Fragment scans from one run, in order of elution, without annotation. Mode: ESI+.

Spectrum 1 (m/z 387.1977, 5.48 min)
   Ion m/z    rel_int
---------------------
    81.049          8
   119.076         14
   120.918          6
   136.913         13
   147.114         14
   169.044         17
   175.011        100
   176.012         19
   177.123         17
   178.091          3
   192.185         14
   227.044         19
   228.045         20
   231.071         28
   237.890         14
   256.256         14
   275.059         34
   280.066         17
   284.291         17
   325.356         16
   328.321         35
   331.125         39
   338.938         15
   369.157         15
   370.833         11
   371.090         21
   382.875          6

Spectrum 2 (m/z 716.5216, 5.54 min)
   Ion m/z    rel_int
---------------------
   129.094          4
   132.975          5
   135.071          4
   152.955          5
   162.887          6
   176.084          5
   198.917          6
   216.124          3
   248.786          4
   275.058          6
   282.971          3
   284.304          4
   300.338          4
   302.302        100
   302.372          5
   303.307         22
   382.264          6
   384.020          4
   412.131          4
   431.201          4
   437.184         10
   438.195          7
   442.959          4
   449.182          5
   453.667          5
   465.146          4
   527.299          4
   585.248          5

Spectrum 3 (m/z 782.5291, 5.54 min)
   Ion m/z    rel_int
---------------------
   213.980          2
   368.311        100
   369.313         26
   370.314          3
   437.191         30
   438.191          8

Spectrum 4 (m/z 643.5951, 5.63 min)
   Ion m/z    rel_int
---------------------
   137.001         24
   152.997         29
   154.005         25
   158.960         22
   206.918         21
   233.133         30
   243.883         21
   251.050         23
   278.952         23
   330.783         23
   330.935         21
   354.871         22
   375.294         21
   389.278         22
   391.302        100
   392.301         23
   393.301         20
   407.211         35
   407.299         19
   408.300         23
   480.814         23
   537.002         22
   543.898         29
   577.067         25
   599.130         19
   626.566         24
   633.387         21
   643.596         68

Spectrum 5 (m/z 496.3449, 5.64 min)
   Ion m/z    rel_int
---------------------
   104.101         38
   109.097         17
   119.078         18
   124.993         20
   142.995         21
   143.986         18
   166.044         32
   184.067        100
   185.072         18
   199.125         23
   200.999         22
   221.028         20
   226.216         26
   233.045         25
   251.060         16
   256.100         22
   256.202         15
   276.191         21
   292.903         17
   299.959         30
   337.091         22
   366.867         17
   375.799         23
   383.214         24
   389.679         25
   437.200         16
   438.195         16
   454.168         28

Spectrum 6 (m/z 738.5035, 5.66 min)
   Ion m/z    rel_int
---------------------
   107.959         22
   154.863         17
   233.124         26
   246.941         16
   256.088         20
   283.935         15
   286.149         18
   311.125         19
   320.174         15
   323.250         18
   324.245         16
   325.188         18
   327.200         21
   372.955         16
   400.729         18
   404.986         15
   415.722         20
   437.190        100
   437.782         21
   438.195         61
   439.201         18
   471.147         23
   517.156         18
   542.919         16
   561.172         22
   562.281         16
   653.259         21
   657.848         16

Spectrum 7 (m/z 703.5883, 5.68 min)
   Ion m/z    rel_int
---------------------
    92.903         37
   146.998         19
   156.977         40
   183.916         15
   184.066        100
   185.072         40
   226.941         30
   240.055         28
   255.086         23
   286.159         32
   288.909         31
   292.213         29
   318.137         40
   338.301         26
   339.312         40
   373.170         23
   375.210         23
   375.275         34
   402.711         15
   433.286         24
   437.192         76
   438.193         19
   451.281         24
   469.185         21
   480.181         18
   586.959         26
   601.722         21
   645.593         17

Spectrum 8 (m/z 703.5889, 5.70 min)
   Ion m/z    rel_int
---------------------
   158.962         28
   184.068        100
   185.074         22
   194.015         28
   198.979         35
   286.311         24
   300.245         31
   339.301         36
   357.327         19
   365.150         32
   373.666         29
   391.771         24
   397.093         26
   430.821         20
   437.191         28
   438.195         24
   438.299         19
   481.093         16
   525.410         31
   561.074         16
   561.521         25
   562.771         33
   571.765         29
   580.403         27
   583.912         32
   586.776         25
   666.059         15
   683.412         33

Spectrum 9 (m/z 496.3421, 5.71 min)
   Ion m/z    rel_int
---------------------
   104.101         28
   136.028         14
   155.113         14
   175.228         12
   181.022         18
   184.068        100
   201.155         12
   220.927         16
   226.947         14
   232.014         12
   243.126         16
   250.940         14
   251.151         17
   261.101         14
   264.180         13
   275.128         12
   283.088         16
   283.262         16
   293.066         14
   299.949         13
   307.082         12
   311.118         14
   313.122         13
   337.091         13
   345.212         15
   437.183         22
   439.212         16
   440.121         15

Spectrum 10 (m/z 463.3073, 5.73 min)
   Ion m/z    rel_int
---------------------
   176.983         28
   184.067         30
   194.032         34
   215.160         27
   220.874         29
   229.071         32
   237.954         39
   258.913         35
   259.849         42
   287.017         32
   287.042         43
   287.122         33
   292.295         32
   296.903         30
   305.028         33
   332.809         29
   337.156         37
   350.235         50
   351.144         28
   359.236         37
   364.212         37
   365.230         36
   403.250         34
   407.094         53
   409.064         45
   424.210         41
   434.214         32
   463.306        100

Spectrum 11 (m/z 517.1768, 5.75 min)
   Ion m/z    rel_int
---------------------
    98.006         79
   104.097        100
   110.069         73
   116.043         73
   120.079         93
   158.960         66
   166.054         57
   176.021         57
   185.010         71
   202.058         61
   203.024         70
   233.018         61
   268.006         84
   291.179         73
   293.049         63
   295.985         74
   302.296         71
   306.064         64
   311.121         59
   353.198         97
   382.075         69
   397.172         64
   409.144         76
   420.987         63
   448.824         71
   459.252         96
   481.175         70
   499.359         86

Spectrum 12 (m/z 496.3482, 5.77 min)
   Ion m/z    rel_int
---------------------
   104.100        100
   125.994         77
   126.047         65
   147.071         64
   179.041         65
   181.970         92
   184.071         78
   185.078         65
   190.998         59
   198.890         63
   231.069         72
   233.040         82
   249.021         95
   259.099         65
   277.075         63
   281.140         69
   301.135         73
   311.125         71
   314.119         77
   315.135         69
   319.087         96
   337.095         64
   338.305         79
   355.100         86
   358.147         67
   369.180         65
   425.827         65
   438.193         69

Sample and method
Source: Homo sapiens
Instrument: maXis
Sample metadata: extract: ethyl acetate then methanol; clinical group: cystic fibrosis; material: sputum
Title: Old Sputum Longitudinal
Keywords: CF sputum
Repository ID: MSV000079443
